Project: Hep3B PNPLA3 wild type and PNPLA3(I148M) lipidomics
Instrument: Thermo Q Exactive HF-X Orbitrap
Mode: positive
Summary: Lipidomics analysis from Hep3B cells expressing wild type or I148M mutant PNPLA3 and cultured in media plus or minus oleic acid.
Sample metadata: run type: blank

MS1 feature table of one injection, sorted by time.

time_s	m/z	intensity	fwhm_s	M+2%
576	272.222	1.5e5	15	-
576	835.618	1.4e5	50	-
577	671.607	2.7e5	23	-
579	302.232	1.5e5	12	-
579	630.478	1.4e5	21	-
580	216.159	1.9e5	8	-
581	924.161	3.5e5	8	-
581	409.404	1.9e5	62	-
581	672.611	1.8e5	16	-
581	705.637	1.7e5	63	-
581	226.012	1.5e5	32	-
582	214.170	2.6e5	24	-
582	700.198	1.5e5	7	-
583	667.606	1.8e5	7	-
583	716.666	1.6e5	34	-
583	352.245	1.5e5	8	-
584	776.232	5.0e5	14	43
584	741.195	2.2e5	9	-
584	1166.135	1.8e5	5	-
584	232.154	1.5e5	61	-
585	1105.171	5.2e5	16	-
586	1106.167	6.2e5	18	-
586	1108.169	3.1e5	10	-
586	313.236	1.9e5	20	-
587	727.645	4.0e5	28	-
587	705.589	3.2e5	29	-
587	285.131	2.3e5	62	-
587	209.153	1.5e5	35	-
587	440.446	1.4e5	6	-
588	478.481	1.6e5	95	-
588	716.630	1.5e5	56	-
589	954.158	7.3e5	8	-
589	276.119	2.1e5	63	-
589	285.242	1.9e5	40	-
589	226.012	1.8e5	5	-
590	955.156	7.6e5	9	46
590	373.098	3.6e5	6	-
590	519.138	2.9e5	8	-
590	233.078	2.4e5	101	-
590	373.080	2.0e5	9	-
591	925.160	5.6e5	7	-
591	230.248	2.6e5	13	-
591	721.161	2.6e5	8	-
591	287.080	2.5e5	19	-
591	231.069	2.4e5	19	-
591	520.332	1.9e5	132	-
592	214.175	6.6e5	6	-
592	429.088	6.0e5	8	-
592	489.146	5.7e5	9	-
592	1104.168	5.2e5	16	-
592	917.093	4.9e5	6	-
592	932.538	4.9e5	6	-
592	933.555	4.9e5	6	-
592	916.108	4.3e5	6	-
592	918.081	3.9e5	7	-
592	1107.167	3.6e5	17	-
592	503.106	3.1e5	8	-
592	874.201	2.8e5	7	-
592	875.201	2.8e5	5	-
592	423.419	2.8e5	17	-
592	419.085	2.8e5	7	-
592	314.324	2.7e5	38	-
592	231.563	2.3e5	7	-
592	231.569	1.9e5	5	-
592	506.038	1.7e5	21	-
592	291.272	1.5e5	17	-
592	531.408	1.5e5	20	-
593	965.296	6.3e5	7	-
593	355.069	6.2e5	9	-
593	401.075	5.3e5	6	-
593	925.408	4.8e5	5	-
593	372.101	4.4e5	11	-
593	345.067	3.7e5	9	-
593	231.063	3.2e5	8	-
593	231.313	2.9e5	8	-
593	491.143	2.7e5	6	-
593	269.068	2.6e5	8	-
593	873.201	2.6e5	7	-
593	919.069	2.4e5	5	-
593	269.211	2.1e5	12	-
593	385.044	2.1e5	7	-
593	299.061	2.0e5	5	-
593	506.512	1.9e5	17	-
593	225.043	1.8e5	9	-
593	302.792	1.8e5	5	-
593	980.334	1.8e5	5	-
593	681.595	1.7e5	70	-
593	327.056	1.4e5	6	-
593	359.028	1.4e5	13	-
594	231.319	2.2e5	8	-
594	279.093	2.2e5	32	-
594	470.350	1.7e5	5	-
595	202.180	1.5e5	121	-
597	406.329	1.6e5	61	-
603	335.125	1.7e5	27	-
604	705.636	1.5e5	27	-
606	213.110	1.6e5	59	-
607	519.489	1.4e5	51	-
609	494.566	5.7e5	7	-
611	1104.170	4.2e5	10	108
615	834.219	4.2e5	9	59
619	261.110	1.8e5	39	-
619	517.256	1.5e5	119	-
619	748.683	1.5e5	56	-
620	285.131	1.6e5	60	-
621	214.176	2.3e5	20	-
621	442.337	1.6e5	55	-
621	660.517	1.5e5	30	-
625	710.616	2.9e5	17	-
625	1071.213	1.5e5	13	-
625	299.258	1.4e5	26	-
626	716.666	7.0e5	18	-
626	690.902	2.0e5	18	-
626	772.692	1.8e5	17	-
626	691.633	1.8e5	18	-
626	761.694	1.8e5	34	-
627	759.677	6.8e5	22	-
627	724.579	5.4e5	12	-
627	747.684	4.0e5	10	-
627	680.406	2.3e5	19	-
627	705.662	2.2e5	14	-
627	1072.220	2.0e5	11	-
627	760.722	1.7e5	18	-
628	733.692	2.0e5	16	-
628	952.212	1.8e5	13	-
628	1074.222	1.5e5	14	-
628	500.379	1.5e5	33	-
628	700.635	4.1e5	17	-
628	685.693	3.2e5	18	-
628	878.160	1.9e5	8	-
628	877.160	1.9e5	14	-
629	728.674	7.1e5	18	-
629	784.728	5.1e5	18	-
629	879.159	1.8e5	13	-
629	596.526	1.6e5	51	-
629	921.197	1.4e5	17	-
630	384.326	7.2e5	20	14
630	922.215	2.9e5	14	87
630	915.116	2.6e5	12	75
630	343.173	2.5e5	7	-
630	950.212	1.9e5	6	-
630	775.711	1.8e5	32	-
630	281.247	1.6e5	23	-
631	814.776	6.4e5	18	27
631	879.257	4.5e5	6	65
631	717.612	2.3e5	52	-
631	670.624	2.3e5	14	-
631	307.224	1.5e5	25	-
631	650.593	1.4e5	22	-
632	386.341	6.6e5	17	-
632	717.668	4.2e5	17	-
632	648.648	4.0e5	17	-
632	785.732	3.1e5	17	-
632	705.589	2.8e5	21	-
632	244.191	2.1e5	132	-
632	738.744	1.9e5	13	-
632	711.698	1.7e5	16	-
632	801.727	1.6e5	16	-
633	685.679	3.5e5	13	-
633	804.717	1.9e5	18	-
633	425.287	1.6e5	52	-
634	512.301	1.4e5	44	-
634	773.690	1.4e5	46	-
635	220.934	1.6e5	53	-
635	711.717	1.5e5	12	-
635	424.896	1.5e5	21	-
636	689.641	3.2e5	19	-
636	723.708	1.7e5	18	-
637	640.586	2.8e5	31	-
637	548.465	2.7e5	14	-
637	526.482	2.5e5	13	-
637	1104.170	2.4e5	14	-
637	624.417	2.1e5	41	-
637	664.643	2.1e5	21	-
638	537.500	1.9e5	64	-
638	229.674	1.7e5	19	-
639	1106.169	2.5e5	17	-
639	1012.250	1.8e5	6	66
639	1011.247	1.5e5	6	-
639	727.644	1.5e5	10	-
640	984.235	5.2e5	17	89
640	818.279	5.4e5	8	69
640	651.428	2.4e5	35	-
642	608.391	1.8e5	31	-
642	999.870	1.7e5	8	-
644	732.660	1.5e5	6	-
646	1004.241	3.9e5	5	-
647	294.939	1.7e5	13	-
648	591.565	1.7e5	32	-
648	223.169	1.6e5	39	-
648	228.232	1.6e5	39	-
648	521.485	1.5e5	7	-
649	950.800	2.0e5	7	-
649	437.435	1.9e5	23	-
649	616.463	1.7e5	9	-
649	302.794	1.5e5	12	-
649	454.461	1.5e5	15	-
649	540.535	1.5e5	34	-
650	800.723	2.3e5	10	-
650	298.274	2.2e5	10	-
